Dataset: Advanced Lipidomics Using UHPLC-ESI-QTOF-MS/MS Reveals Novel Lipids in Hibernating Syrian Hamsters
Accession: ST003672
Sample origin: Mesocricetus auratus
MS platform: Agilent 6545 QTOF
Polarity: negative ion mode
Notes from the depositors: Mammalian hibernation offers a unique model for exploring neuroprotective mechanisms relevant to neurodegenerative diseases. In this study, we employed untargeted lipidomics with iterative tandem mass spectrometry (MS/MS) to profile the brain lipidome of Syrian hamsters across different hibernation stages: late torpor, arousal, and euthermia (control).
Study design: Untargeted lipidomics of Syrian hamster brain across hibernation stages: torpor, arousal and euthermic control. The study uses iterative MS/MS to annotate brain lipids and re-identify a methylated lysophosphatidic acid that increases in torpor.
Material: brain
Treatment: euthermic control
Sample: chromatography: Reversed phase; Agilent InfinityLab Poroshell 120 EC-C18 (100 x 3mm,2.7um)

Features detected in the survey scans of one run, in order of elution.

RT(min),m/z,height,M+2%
6.34,877.520,1.0e3,-
6.35,904.542,2.8e3,28
6.35,468.281,2.5e3,-
6.36,986.542,1.0e3,-
6.37,782.497,2.2e3,-
6.37,913.578,1.4e3,-
6.37,931.494,4.0e3,-
6.38,1013.498,1.1e3,-
6.39,942.486,2.2e3,-
6.39,106.989,7.3e2,-
6.40,931.996,4.1e3,-
6.42,779.591,1.1e3,-
6.43,188.959,8.4e2,-
6.44,760.492,2.1e3,23
6.45,859.532,8.1e2,-
6.45,435.002,7.6e2,-
6.47,771.517,2.0e3,-
6.49,830.494,8.3e2,-
6.50,972.496,1.3e3,-
6.50,983.993,1.3e3,-
6.50,379.357,1.1e3,-
6.51,772.520,1.2e3,-
6.51,838.559,1.2e3,-
6.51,892.510,1.0e3,-
6.52,809.517,1.2e3,-
6.52,810.508,5.0e3,15
6.54,453.394,2.5e3,-
6.55,767.497,8.3e2,-
6.56,871.533,4.0e3,16
6.56,773.531,1.2e3,-
6.58,111.004,1.9e3,-
6.59,172.829,1.2e3,-
6.60,888.551,4.1e3,23
6.60,970.552,1.7e3,24
6.60,788.524,8.7e2,-
6.60,992.533,8.1e2,-
6.61,848.555,3.1e3,19
6.61,625.462,9.2e2,-
6.61,1052.558,7.3e2,-
6.63,843.538,1.3e3,-
6.63,803.523,1.1e3,-
6.63,454.397,9.9e2,-
6.63,226.163,7.5e2,-
6.64,232.170,7.8e2,-
6.65,156.942,1.1e3,-
6.66,441.032,7.9e2,-
6.66,804.525,7.6e2,-
6.67,736.491,3.2e3,-
6.67,818.494,8.4e2,-
6.68,874.571,1.6e3,-
6.69,709.481,8.9e2,-
6.70,832.559,2.1e3,-
6.71,228.938,1.8e3,-
6.72,808.513,1.4e3,-
6.72,468.281,1.8e3,-
6.72,551.012,1.0e3,-
6.73,793.513,1.6e3,-
6.73,154.947,1.1e3,-
6.73,134.894,8.0e2,-
6.75,869.553,1.5e3,-
6.76,868.508,7.4e2,-
6.77,786.507,3.4e3,15
6.77,483.021,7.7e2,-
6.77,188.962,8.2e2,-
6.79,760.492,1.5e3,21
6.79,891.521,7.8e2,-
6.80,824.555,2.6e3,-
6.81,859.534,9.0e2,-
6.82,439.320,1.3e3,-
6.82,178.944,9.1e2,-
6.82,403.357,1.4e3,-
6.82,864.574,1.2e3,-
6.85,832.560,2.4e3,22
6.85,169.984,8.9e2,-
6.87,885.548,1.7e3,20
6.87,779.522,1.7e3,-
6.87,188.959,9.1e2,-
6.89,200.892,9.1e2,-
6.90,359.030,7.8e2,-
6.93,917.536,1.9e3,21
6.94,858.576,1.6e3,-
6.94,999.539,1.2e3,-
6.95,1091.059,7.5e2,-
6.96,282.954,7.9e2,-
6.96,1073.554,7.8e2,-
6.97,991.552,1.4e3,25
7.01,762.506,1.4e3,-
7.02,790.538,8.3e2,-
7.03,352.998,1.1e3,-
7.05,142.020,1.2e3,-
7.06,721.501,3.4e3,13
7.06,809.510,2.3e3,-
7.07,890.564,1.0e3,-
7.08,146.966,2.1e3,-
7.08,185.945,7.7e2,-
7.09,571.468,1.5e3,-
7.09,544.450,9.9e2,-
7.11,568.494,5.5e3,11
7.11,996.010,5.4e3,-
7.11,438.323,7.8e2,-
7.12,861.549,4.5e3,18
7.17,843.583,3.8e3,-
7.17,239.067,1.2e3,-
7.17,1089.590,8.0e2,-
7.17,325.311,7.8e2,-
7.17,495.441,7.7e2,-
7.17,213.185,7.5e2,-
7.17,459.326,5.3e3,8
7.17,925.586,2.0e3,-
7.17,213.057,1.1e3,-
7.18,993.543,1.9e3,18
7.18,529.462,1.6e3,-
7.18,1007.588,1.3e3,-
7.18,1075.545,1.0e3,-
7.18,787.574,7.4e2,-
7.19,1131.557,4.8e3,20
7.19,511.349,3.4e3,-
7.19,1213.560,2.3e3,27
7.19,763.587,1.9e3,-
7.19,1071.536,1.7e3,36
7.19,421.297,1.4e3,-
7.19,134.894,8.9e2,-
7.19,591.004,7.7e2,-
7.20,829.520,2.0e3,-
7.20,699.477,9.9e2,-
7.20,653.498,8.2e2,-
7.20,759.498,8.0e2,-
7.20,1025.511,7.4e2,-
7.21,681.321,7.7e2,-
7.21,221.154,7.2e2,-
7.22,970.546,1.2e3,-
7.22,943.508,1.0e3,-
7.22,911.524,1.1e3,-
7.22,209.066,8.7e2,-
7.22,847.443,8.1e2,-
7.23,507.354,4.7e3,20
7.23,659.467,4.3e3,14
7.23,985.474,1.2e3,-
7.23,795.516,1.1e3,-
7.24,774.514,2.2e3,-
7.24,482.323,1.3e3,-
7.24,953.553,1.2e3,-
7.24,884.590,1.2e3,-
7.24,493.338,9.4e2,-
7.25,124.966,3.9e3,-
7.25,859.517,2.5e3,-
7.25,932.550,2.3e3,-
7.25,810.528,2.2e3,-
7.25,818.532,2.2e3,-
7.25,533.360,1.5e3,-
7.25,849.526,1.1e3,-
7.25,337.204,8.5e2,-
7.25,913.544,7.9e2,-
7.26,466.309,4.1e3,-
7.26,265.147,3.9e3,-
7.26,309.173,2.0e3,-
7.26,846.547,1.2e3,-
7.26,1226.508,1.0e3,-
7.26,986.477,9.2e2,-
7.26,397.226,8.0e2,-
7.26,599.475,7.2e2,-
7.27,297.152,4.9e3,-
7.27,151.995,4.9e3,-
7.27,319.231,4.8e3,-
7.27,481.323,4.8e3,-
7.27,498.358,4.2e3,-
7.27,293.176,4.1e3,-
7.27,452.355,3.6e3,-
7.27,1044.457,1.7e3,31
7.27,353.203,1.3e3,-
7.27,1126.460,1.2e3,-
7.27,863.570,1.2e3,-
7.27,485.273,1.2e3,-
7.27,561.350,1.0e3,-
7.27,902.533,9.1e2,-
7.27,405.285,8.4e2,-
7.27,470.283,8.1e2,-
7.27,123.968,5.5e3,-
7.27,119.924,3.6e3,-
7.27,954.488,1.5e3,-
7.27,172.998,1.2e3,-
7.27,1208.462,1.2e3,-
7.27,825.585,1.2e3,-
7.27,850.567,1.0e3,-
7.27,928.550,9.1e2,-
7.27,236.097,8.4e2,-
7.27,1670.060,7.6e2,61
7.28,826.583,4.7e3,16
7.28,776.540,3.5e3,34
7.28,1184.521,3.3e3,23
7.28,806.576,1.8e3,-
7.28,521.368,1.7e3,-
7.28,1266.523,1.4e3,32
7.28,1308.511,1.3e3,-
7.28,786.571,1.1e3,-
7.28,126.058,1.0e3,-
7.28,489.375,9.4e2,-
7.28,150.999,8.2e2,-
7.28,537.343,7.8e2,-
7.29,803.563,4.0e3,22
